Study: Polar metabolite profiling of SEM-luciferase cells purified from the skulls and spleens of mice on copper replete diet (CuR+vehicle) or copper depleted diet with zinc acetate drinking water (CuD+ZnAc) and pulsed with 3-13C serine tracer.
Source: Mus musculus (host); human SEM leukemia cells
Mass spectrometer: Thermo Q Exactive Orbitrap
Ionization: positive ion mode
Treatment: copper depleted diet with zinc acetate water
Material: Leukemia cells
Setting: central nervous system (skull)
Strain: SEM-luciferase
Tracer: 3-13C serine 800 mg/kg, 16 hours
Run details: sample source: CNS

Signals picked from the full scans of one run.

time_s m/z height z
279 112.086 5.0e5 -
279 264.072 3.5e5 -
280 450.907 1.2e6 -
280 119.091 1.1e6 -
280 388.234 6.2e5 -
280 708.455 4.3e5 -
280 846.875 2.6e5 -
280 477.921 2.0e5 -
280 205.119 1.7e5 -
280 91.106 1.6e5 -
280 242.171 1.3e5 -
282 121.093 3.2e5 -
282 283.165 3.2e5 -
282 814.431 2.9e5 -
282 269.099 1.9e5 -
282 102.066 1.9e5 -
282 174.127 1.5e5 -
282 814.655 1.4e5 -
283 844.407 7.2e5 -
283 396.177 2.6e5 -
283 91.713 2.5e5 -
283 831.429 2.1e5 -
283 472.246 2.0e5 -
283 702.503 1.9e5 -
283 831.878 1.9e5 -
284 413.119 3.3e5 -
284 306.252 3.1e5 -
284 158.190 2.5e5 -
284 247.160 2.1e5 -
284 194.117 1.3e5 -
285 261.123 3.1e5 -
285 435.913 2.7e5 -
286 118.097 7.0e5 -
286 344.211 6.5e5 -
286 123.091 3.5e5 -
286 207.016 2.7e5 -
286 839.605 1.6e5 -
287 118.069 8.5e5 -
287 118.101 7.4e5 -
287 332.317 1.7e5 -
288 231.093 3.1e5 -
288 353.308 2.1e5 -
288 192.158 2.0e5 -
288 512.382 1.7e5 -
288 73.088 1.4e5 -
290 118.072 5.7e5 -
290 118.103 5.4e5 -
290 300.190 4.9e5 -
290 410.918 2.3e5 -
290 85.028 1.6e5 -
290 90.658 1.4e5 -
291 118.077 1.2e6 -
291 118.095 7.5e5 -
291 118.109 3.2e5 -
291 118.058 2.9e5 -
291 424.340 1.9e5 -
292 151.055 4.7e5 -
292 200.175 3.9e5 -
292 466.878 3.6e5 -
292 254.102 2.1e5 -
292 95.060 2.1e5 -
292 774.604 2.1e5 -
292 313.131 1.9e5 -
292 175.147 1.8e5 -
292 556.408 1.6e5 -
292 297.123 1.6e5 -
292 310.099 1.5e5 -
293 150.051 4.0e5 -
293 280.153 1.8e5 -
294 845.411 4.5e5 -
294 150.063 4.4e5 -
294 577.379 3.5e5 -
294 368.406 3.1e5 -
294 256.169 2.4e5 -
295 118.065 9.0e5 -
295 772.589 3.2e5 -
295 120.044 2.4e5 -
295 87.026 2.1e5 -
295 747.575 2.0e5 -
295 366.281 1.6e5 -
295 87.622 1.5e5 -
295 200.183 1.5e5 -
295 377.307 1.2e5 -
296 109.063 5.2e5 -
296 747.539 2.1e5 -
296 150.106 1.5e5 -
298 601.035 2.4e5 -
298 221.118 2.3e5 -
298 198.148 2.0e5 -
298 247.160 2.0e5 -
298 206.125 1.8e5 -
298 791.593 1.7e5 -
298 157.133 1.6e5 -
298 269.099 1.5e5 -
298 217.101 1.3e5 -
298 364.971 1.2e5 -
299 159.091 1.2e6 1
299 112.086 6.2e5 -
299 151.057 5.7e5 -
299 132.080 4.8e5 -
299 533.354 3.0e5 -
299 206.093 2.1e5 -
299 142.064 2.1e5 -
299 117.085 2.0e5 -
299 577.968 1.9e5 -
299 215.128 1.8e5 -
299 381.152 1.8e5 -
299 179.063 1.8e5 -
299 184.096 1.7e5 -
299 189.067 1.6e5 -
299 168.011 1.5e5 -
299 421.312 1.5e5 -
299 72.050 1.3e5 -
299 242.207 1.3e5 -
299 472.310 1.2e5 -
300 144.080 1.1e6 1
300 170.059 4.5e5 -
300 117.057 1.8e5 -
300 140.044 1.7e5 -
300 837.589 1.7e5 -
300 198.103 1.5e5 -
300 196.096 1.4e5 -
300 74.023 1.4e5 -
300 227.099 1.3e5 -
301 155.068 6.2e5 -
301 158.067 6.0e5 -
301 368.297 1.6e5 -
301 831.429 1.6e5 -
301 217.115 1.4e5 -
301 261.061 1.4e5 -
301 456.891 1.1e5 -
302 118.065 8.2e5 -
302 237.191 6.4e5 -
302 150.052 3.5e5 -
302 709.458 1.5e5 -
302 76.075 1.4e5 -
302 115.054 1.4e5 -
302 72.049 1.2e5 -
302 191.142 1.1e5 -
303 858.402 2.6e5 1
303 106.048 1.9e5 -
303 158.164 1.7e5 -
303 152.033 1.5e5 -
303 158.190 1.2e5 -
303 770.533 1.0e5 -
304 185.091 1.3e6 -
304 135.027 1.0e6 -
304 166.052 5.9e5 -
304 152.062 3.1e5 -
304 150.066 2.4e5 -
304 846.875 2.0e5 -
304 202.107 1.9e5 -
304 435.913 1.9e5 -
304 160.075 1.7e5 -
304 201.086 1.7e5 -
304 148.042 1.6e5 -
304 439.356 1.4e5 -
304 305.145 1.4e5 -
304 150.008 1.4e5 -
306 119.083 1.1e6 -
306 101.070 5.5e5 -
306 143.072 2.5e5 -
306 255.200 1.9e5 -
306 180.101 1.4e5 -
306 171.076 1.4e5 -
306 228.119 1.1e5 -
307 118.082 1.0e6 -
307 203.102 5.2e5 -
307 461.180 1.7e5 -
307 219.054 1.4e5 -
308 650.434 2.2e5 -
308 122.071 1.6e5 -
308 324.276 1.2e5 -
308 119.093 1.1e5 -
308 298.085 1.0e5 -
308 102.091 9.7e4 -
309 186.148 1.3e5 -
309 791.594 1.1e5 -
310 516.004 3.3e5 -
310 251.179 1.9e5 -
310 260.178 1.7e5 -
310 244.148 1.3e5 -
310 130.061 1.2e5 -
310 441.921 1.1e5 -
310 210.183 1.0e5 -
311 204.132 3.0e5 -
311 290.231 1.2e5 -
311 410.918 1.0e5 -
313 204.085 6.6e5 -
313 358.351 2.0e5 -
313 452.903 1.8e5 -
313 431.359 1.7e5 -
313 306.087 1.5e5 -
313 194.084 1.1e5 -
313 163.132 9.8e4 -
314 138.054 6.9e5 -
314 547.975 2.8e5 -
314 353.308 1.5e5 -
314 256.221 1.4e5 -
314 175.147 1.3e5 -
